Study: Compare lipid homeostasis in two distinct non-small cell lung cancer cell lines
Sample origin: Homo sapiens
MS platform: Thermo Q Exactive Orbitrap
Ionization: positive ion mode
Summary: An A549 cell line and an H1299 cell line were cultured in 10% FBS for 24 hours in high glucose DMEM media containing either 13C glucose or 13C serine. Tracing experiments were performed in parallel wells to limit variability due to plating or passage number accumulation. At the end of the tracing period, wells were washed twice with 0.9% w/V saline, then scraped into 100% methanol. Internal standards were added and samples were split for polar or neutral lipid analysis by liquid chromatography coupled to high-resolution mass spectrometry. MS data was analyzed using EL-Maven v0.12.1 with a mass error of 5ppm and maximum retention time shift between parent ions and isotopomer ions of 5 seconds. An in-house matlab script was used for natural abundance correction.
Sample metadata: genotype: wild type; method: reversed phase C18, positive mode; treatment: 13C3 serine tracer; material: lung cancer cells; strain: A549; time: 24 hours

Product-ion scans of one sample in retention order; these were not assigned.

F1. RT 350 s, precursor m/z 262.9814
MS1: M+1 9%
57.0700	2
62.9817	3
64.9771	2
67.0542	2
81.0697	5
95.0852	5
104.9921	100
105.0707	3
109.1012	4
123.0805	4
135.1163	3
142.9381	9
149.1328	3
164.9203	19
204.9122	4
245.2255	5

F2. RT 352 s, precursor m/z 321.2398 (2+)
56.0188	9
57.0668	9
57.7346	10
72.4964	10
79.8799	12
80.9476	13
98.9841	56
103.1914	14
113.0401	12
150.8056	12
156.5522	12
178.4566	11
303.2332	16
315.7304	14
321.2399	100

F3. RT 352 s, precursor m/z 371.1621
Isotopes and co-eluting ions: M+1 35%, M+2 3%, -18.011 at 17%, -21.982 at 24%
81.1160	8
89.1246	9
97.8703	7
214.2106	8
268.3063	9
371.1624	100

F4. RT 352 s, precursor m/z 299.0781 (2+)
91.0571	2
268.9972	3
283.0477	7
285.0276	19
301.0587	100

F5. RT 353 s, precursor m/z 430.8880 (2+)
60.0556	6
74.9995	7
98.9840	100
208.9531	10
210.9495	4
260.9315	2
310.6105	2
333.6175	2
371.1613	3

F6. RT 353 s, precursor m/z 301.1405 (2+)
53.8552	8
59.0312	9
66.3258	9
103.6956	10
107.4424	10
169.4906	10
187.7441	12
212.1169	13
219.0410	12
287.0235	16
290.0935	12
301.1415	100
303.0558	60

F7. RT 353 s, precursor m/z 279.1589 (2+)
57.0699	19
107.0855	3
109.1010	3
131.3006	2
133.1007	2
149.0230	100
205.1240	2
223.0743	3
265.8356	2

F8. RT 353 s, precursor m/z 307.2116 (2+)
61.0968	5
69.0895	6
70.4417	5
78.3546	5
86.1930	5
87.9933	5
90.5868	6
98.8767	6
137.0959	6
155.0191	6
163.7157	6
164.9202	100
171.0135	21
229.1009	7
239.1123	11
271.5471	7
281.3191	7
320.1259	6

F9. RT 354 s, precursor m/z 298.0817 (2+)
73.0467	3
91.0574	3
267.9983	4
282.0503	9
284.0301	17
300.0615	100

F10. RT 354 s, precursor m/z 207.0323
55.8966	35
57.0702	35
60.0558	76
62.0416	34
91.0539	71
94.9462	43
95.0852	100
109.1008	87
149.0958	43
189.1638	71
207.0314	70

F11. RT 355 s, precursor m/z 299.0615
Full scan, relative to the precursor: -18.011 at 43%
59.0008	4
73.0468	10
91.0576	8
91.9981	6
105.1423	4
109.1015	6
164.9195	6
268.9955	16
283.0480	39
285.0271	100
299.0618	24

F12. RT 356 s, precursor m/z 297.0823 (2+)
73.0467	2
91.0572	3
225.0425	2
266.9984	4
281.0500	9
283.0297	20
299.0609	100

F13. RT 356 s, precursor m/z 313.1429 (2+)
57.0700	5
62.9818	3
91.0540	100
95.0851	3
96.1016	3
105.0333	3
108.5040	3
109.1014	3
121.3158	3
149.0230	43
155.5567	3
193.2746	3
215.1425	4
266.9079	3
282.7999	3
299.0604	11
331.7070	3
335.2146	3

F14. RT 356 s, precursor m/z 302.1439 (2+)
53.6997	10
58.7595	11
60.3654	13
68.2317	12
172.7414	17
175.8118	16
191.9657	13
198.2191	16
207.8158	17
216.8123	16
298.2371	14
302.1435	100

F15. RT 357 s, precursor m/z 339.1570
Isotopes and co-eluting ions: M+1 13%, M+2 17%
66.0580	9
139.1600	10
142.9384	100
164.9200	11
212.0599	9
274.9752	18
339.1566	75

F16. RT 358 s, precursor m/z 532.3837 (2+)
57.0700	53
80.1193	8
87.0440	10
89.0594	100
94.4314	8
121.0647	31
133.0856	79
147.0800	15
160.1476	10
162.7920	8
165.0907	30
177.1113	13
209.1176	15
233.1893	44
234.2390	9
277.2153	50
403.2302	19
446.3263	10

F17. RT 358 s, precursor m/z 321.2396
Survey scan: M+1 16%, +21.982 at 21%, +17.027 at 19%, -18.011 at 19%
52.0226	9
98.9841	47
126.8584	13
243.2556	13
321.2376	100

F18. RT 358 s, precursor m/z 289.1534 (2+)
137.0084	3
153.0030	23
155.0188	20
171.0136	100
201.0883	3
221.1019	3
223.1178	5
239.1127	15
289.1535	9

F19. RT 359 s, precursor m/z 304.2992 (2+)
58.0654	12
60.3625	3
62.9819	2
64.9773	3
74.9420	2
91.0539	40
154.0402	4
156.4907	3
160.3969	3
167.0192	4
185.0302	5
186.0293	5
212.2370	28
217.1000	2
237.1353	3
238.1370	5
261.8577	3
304.3004	100

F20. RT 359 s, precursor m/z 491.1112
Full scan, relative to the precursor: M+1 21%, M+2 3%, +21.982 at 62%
51.0756	4
164.9203	100
174.1983	5
204.9157	7
319.6685	6
355.8572	7
356.0043	6
371.1618	98

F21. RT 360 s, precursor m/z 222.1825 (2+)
53.9031	7
56.1764	8
71.0694	10
71.4049	8
88.1203	9
216.7787	10
222.1818	100
229.9846	11

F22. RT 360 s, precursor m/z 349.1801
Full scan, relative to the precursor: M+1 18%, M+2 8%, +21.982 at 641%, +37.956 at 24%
149.0232	100
201.1321	36
298.1334	38
316.1465	40

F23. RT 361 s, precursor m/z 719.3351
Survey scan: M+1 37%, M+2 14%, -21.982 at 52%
61.0129	2
66.0586	3
159.1713	3
356.8015	3
371.1143	5
371.1619	100
381.8497	3
439.8286	4
719.3252	5

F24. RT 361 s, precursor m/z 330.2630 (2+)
87.0439	23
88.0757	10
98.9839	4
130.0863	12
148.0966	20
227.2001	9
270.2420	100
330.2622	3

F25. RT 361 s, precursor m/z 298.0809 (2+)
91.0573	2
98.9752	3
267.9985	3
282.0506	10
284.0302	19
300.0616	100

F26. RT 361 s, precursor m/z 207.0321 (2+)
57.0699	3
150.0264	11
151.0278	28
209.0114	3
225.0423	100
227.0218	15

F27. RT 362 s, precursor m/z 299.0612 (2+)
91.0573	2
268.9952	4
283.0476	11
285.0276	16
299.0594	5
301.0585	100

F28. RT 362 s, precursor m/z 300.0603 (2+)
55.7642	5
72.2273	6
107.7543	5
271.9703	6
272.6759	6
284.0482	11
286.0280	21
302.0594	100

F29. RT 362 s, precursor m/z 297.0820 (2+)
91.0573	3
225.0426	2
266.9982	3
281.0501	10
283.0298	20
299.0609	100

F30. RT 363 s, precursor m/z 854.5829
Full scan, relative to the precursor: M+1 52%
71.9623	37
89.0596	100
90.9397	31
93.8957	31
179.9369	37
183.0911	35
272.2697	43
437.4784	36

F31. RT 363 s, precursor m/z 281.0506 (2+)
73.0467	2
91.0571	3
151.0279	2
266.9984	5
281.0501	10
283.0297	24
299.0609	100

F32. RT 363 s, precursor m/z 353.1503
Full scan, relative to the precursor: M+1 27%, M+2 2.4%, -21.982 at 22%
82.0057	7
89.0598	8
205.9815	8
271.2455	41
353.1505	100

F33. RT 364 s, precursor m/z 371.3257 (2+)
268.2628	100

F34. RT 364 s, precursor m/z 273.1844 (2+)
60.7820	2
83.0851	2
89.5994	2
100.8626	2
104.7153	3
109.0612	2
110.0248	2
112.0519	2
112.5301	2
121.1491	2
130.1586	16
131.1625	2
189.1116	3
240.1519	2
255.1736	77
256.8865	2
273.1848	100
294.1713	2

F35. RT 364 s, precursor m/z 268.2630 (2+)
56.7596	3
60.7614	3
77.6287	3
79.0151	3
90.5487	3
91.5923	3
95.0850	3
98.9840	54
100.3195	3
112.2641	4
117.5125	3
174.0741	4
174.5793	4
176.8865	3
209.7256	4
268.2628	100

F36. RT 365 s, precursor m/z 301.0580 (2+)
54.1476	15
62.9817	28
79.4135	21
98.8313	23
110.0280	20
121.1533	23
133.4065	21
179.1805	21
213.9320	22
245.0769	28
285.5644	21
303.0576	100

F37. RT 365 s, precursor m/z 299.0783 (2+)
91.0571	3
227.0399	2
268.9973	4
283.0487	11
285.0271	20
301.0588	100

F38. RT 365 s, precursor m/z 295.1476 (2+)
91.0541	15
117.0696	2
179.0850	2
191.0851	5
202.0771	4
203.0845	2
204.0927	3
217.1008	100
295.1457	17

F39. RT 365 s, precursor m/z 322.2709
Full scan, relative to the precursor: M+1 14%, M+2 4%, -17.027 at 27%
266.2141	10
274.1006	9
322.2704	100

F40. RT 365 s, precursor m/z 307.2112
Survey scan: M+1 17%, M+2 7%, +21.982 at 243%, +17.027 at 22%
74.0041	6
79.8800	7
103.0307	6
141.0316	7
164.9202	100
171.0133	21
239.1125	7

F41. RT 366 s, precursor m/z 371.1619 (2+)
73.0466	6
91.0572	11
268.2628	100
285.0089	12
355.0671	3
371.1620	29

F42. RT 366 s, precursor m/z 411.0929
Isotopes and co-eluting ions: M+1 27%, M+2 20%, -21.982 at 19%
57.0698	8
62.9817	20
101.0035	7
126.1271	7
282.2037	7
411.0929	100

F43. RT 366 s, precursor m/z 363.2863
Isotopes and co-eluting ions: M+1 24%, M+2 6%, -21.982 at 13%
57.0701	71
63.9986	10
65.9264	10
92.0512	10
96.1066	9
104.9920	29
149.0230	66
198.1313	12
236.0966	9
349.4215	12
363.2856	100

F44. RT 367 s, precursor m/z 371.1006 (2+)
73.0467	9
91.0572	17
268.2628	100
285.0090	15
355.0692	4

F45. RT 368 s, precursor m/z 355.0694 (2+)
52.4424	12
53.9831	12
55.6564	13
60.3263	13
62.9817	15
73.0467	52
81.5904	14
91.0571	100
110.9434	13
165.2421	14
173.9200	16
183.8693	15
206.2907	15
285.0096	87
355.0692	27

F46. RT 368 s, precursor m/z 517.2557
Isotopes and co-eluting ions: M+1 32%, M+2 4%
113.1316	10
174.9157	10
178.0592	12
179.1721	11
362.9003	12
517.2550	100

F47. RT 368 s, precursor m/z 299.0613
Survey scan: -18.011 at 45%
62.9817	4
73.0467	10
91.0572	11
95.0846	4
118.9648	4
133.1026	4
164.9193	6
227.0398	9
267.0165	10
268.9960	16
283.0479	46
285.0274	100
299.0615	21

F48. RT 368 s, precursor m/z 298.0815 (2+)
91.0573	2
267.9993	3
282.0512	9
283.0298	2
284.0301	18
300.0615	100

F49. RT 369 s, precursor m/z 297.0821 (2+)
73.0467	3
91.0572	3
225.0423	3
266.9983	3
281.0500	9
283.0296	20
299.0608	100

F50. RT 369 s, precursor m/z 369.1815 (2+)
52.6462	13
56.0823	13
73.3682	12
81.6102	15
102.9539	17
128.9541	16
173.2091	19
174.0179	18
174.4826	16
214.9732	20
216.9829	30
265.5724	17
324.3243	38
369.1835	100

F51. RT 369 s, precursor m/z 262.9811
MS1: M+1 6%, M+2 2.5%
89.9957	2
95.0856	3
100.0510	2
104.9921	100
109.1010	3
126.1067	2
142.9385	7
155.9515	3
163.1471	3
164.9200	20
201.1491	3
214.8658	3
245.2251	3

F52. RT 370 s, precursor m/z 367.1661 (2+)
121.1361	11
164.9204	15
185.0413	10
187.0459	15
192.7307	10
200.9702	14
203.0523	35
204.0552	13
205.0571	36
214.9853	100
216.9640	17
218.9800	10
230.9804	32
232.9586	12
232.9959	36
234.9757	27
248.9910	30
367.1634	83

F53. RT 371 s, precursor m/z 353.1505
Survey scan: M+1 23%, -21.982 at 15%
91.9920	8
112.1398	8
117.1248	5
139.9411	6
154.1219	9
172.9803	7
175.0348	6
181.0841	6
272.8156	6
338.2906	6
353.1514	100

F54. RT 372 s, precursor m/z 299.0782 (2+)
268.9961	3
283.0484	7
285.0266	19
301.0585	100

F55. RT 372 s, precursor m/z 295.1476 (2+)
72.7911	2
91.0540	14
103.2243	2
103.3781	2
117.0693	2
164.9210	3
179.0853	5
191.0846	6
202.0776	4
217.1007	100
245.7707	3
295.1476	15

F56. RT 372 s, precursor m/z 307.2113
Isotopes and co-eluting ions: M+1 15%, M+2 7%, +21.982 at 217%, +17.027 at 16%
61.9374	4
73.9377	5
95.0856	5
110.9563	5
137.0086	6
164.9199	100
171.0137	20
176.1932	5
213.0920	5

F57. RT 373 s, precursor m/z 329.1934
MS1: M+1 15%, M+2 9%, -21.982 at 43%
62.9816	6
62.9988	4
65.0776	4
90.8919	5
98.9839	100
123.0416	5
124.9437	5
128.9534	8
164.9207	6
174.9913	12
181.0840	7
255.1197	7
259.3120	5
284.9906	5
329.1968	17

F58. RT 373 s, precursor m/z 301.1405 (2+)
62.9817	24
67.6454	14
70.0097	15
78.8444	13
89.2415	14
110.9160	17
144.1980	17
154.8502	16
164.9200	25
165.9772	17
174.4868	15
181.0820	17
196.3949	19
229.0396	18
254.5014	16
290.0980	17
301.1391	98
303.0566	100

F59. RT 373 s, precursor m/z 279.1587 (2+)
57.0700	6
119.0844	2
121.1769	2
149.0230	100
163.0377	3
163.7867	2
165.9015	2
167.0854	3
195.0825	2
198.8949	3
215.3929	2
223.0751	7
272.7810	2
299.8968	2

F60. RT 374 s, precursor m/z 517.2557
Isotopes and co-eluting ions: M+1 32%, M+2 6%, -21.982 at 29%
126.1083	5
146.9818	6
174.0456	6
272.7042	6
403.8314	7
443.0664	7
479.0296	6
483.7815	7
517.2548	100

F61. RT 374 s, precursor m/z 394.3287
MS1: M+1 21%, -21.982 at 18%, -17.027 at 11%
52.9957	4
89.0103	4
91.9570	5
213.0514	6
276.7203	5
394.3291	100

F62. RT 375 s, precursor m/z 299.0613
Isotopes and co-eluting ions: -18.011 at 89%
50.0473	4
56.9160	4
66.9924	4
69.0701	6
73.0468	6
91.0573	8
164.9196	8
179.8444	5
227.0394	14
240.9048	6
250.7216	5
264.0043	5
267.0179	8
268.9958	13
283.0490	40
285.0273	100
299.0613	34

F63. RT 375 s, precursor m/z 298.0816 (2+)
267.9987	3
280.2626	2
282.0506	12
284.0298	20
300.0616	100

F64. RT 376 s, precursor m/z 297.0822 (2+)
73.0466	3
91.0572	3
225.0423	2
266.9984	3
281.0499	9
283.0297	21
299.0608	100

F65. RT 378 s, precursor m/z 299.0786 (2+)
91.0574	2
268.9959	3
283.0484	8
285.0269	16
301.0586	100

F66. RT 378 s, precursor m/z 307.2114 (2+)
54.3900	4
72.3392	5
73.9819	5
84.2920	5
98.6240	5
108.1259	6
135.0451	6
164.9201	100
171.0135	20
221.4029	6
239.1128	9

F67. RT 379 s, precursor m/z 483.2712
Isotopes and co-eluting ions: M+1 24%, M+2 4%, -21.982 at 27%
91.9917	8
103.0175	9
119.8517	9
152.0691	9
188.9767	9
220.0386	9
397.9874	9
483.2709	100

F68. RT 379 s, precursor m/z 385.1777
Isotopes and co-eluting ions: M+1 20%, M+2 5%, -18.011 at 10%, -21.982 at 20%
61.3944	4
69.7668	3
73.4279	4
103.2785	4
123.0415	4
385.1776	100

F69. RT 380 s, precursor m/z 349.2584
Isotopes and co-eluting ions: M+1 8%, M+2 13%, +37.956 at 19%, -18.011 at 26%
57.0700	76
80.9436	44
103.8999	45
134.9707	49
149.0231	100
316.3452	60

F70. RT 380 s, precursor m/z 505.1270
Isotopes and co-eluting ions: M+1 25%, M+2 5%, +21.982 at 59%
158.0756	6
160.1674	5
164.9201	85
202.0039	6
217.7969	5
385.1772	100
463.0997	5

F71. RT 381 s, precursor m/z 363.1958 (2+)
53.9794	11
57.0700	100
58.5873	11
62.5616	10
73.3599	12
90.2154	14
104.9922	32
132.4949	13
149.0231	99
170.5603	16
199.8936	13
253.6581	15
272.0862	15

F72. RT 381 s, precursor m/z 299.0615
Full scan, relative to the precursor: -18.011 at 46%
57.9964	4
73.0468	10
76.0542	4
89.0134	4
91.0569	8
91.9974	5
95.0853	7
109.1006	5
177.1924	5
227.0391	8
252.9982	5
267.0175	7
268.9947	9
282.1422	6
283.0482	40
285.0272	100
299.0611	23

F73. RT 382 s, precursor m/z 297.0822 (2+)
73.0467	2
91.0572	3
225.0421	2
266.9983	3
281.0503	9
283.0296	19
299.0609	100

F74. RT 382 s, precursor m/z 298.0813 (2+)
73.0466	2
81.0696	2
83.0855	2
95.0853	3
267.9990	3
282.0508	11
284.0303	21
300.0618	100
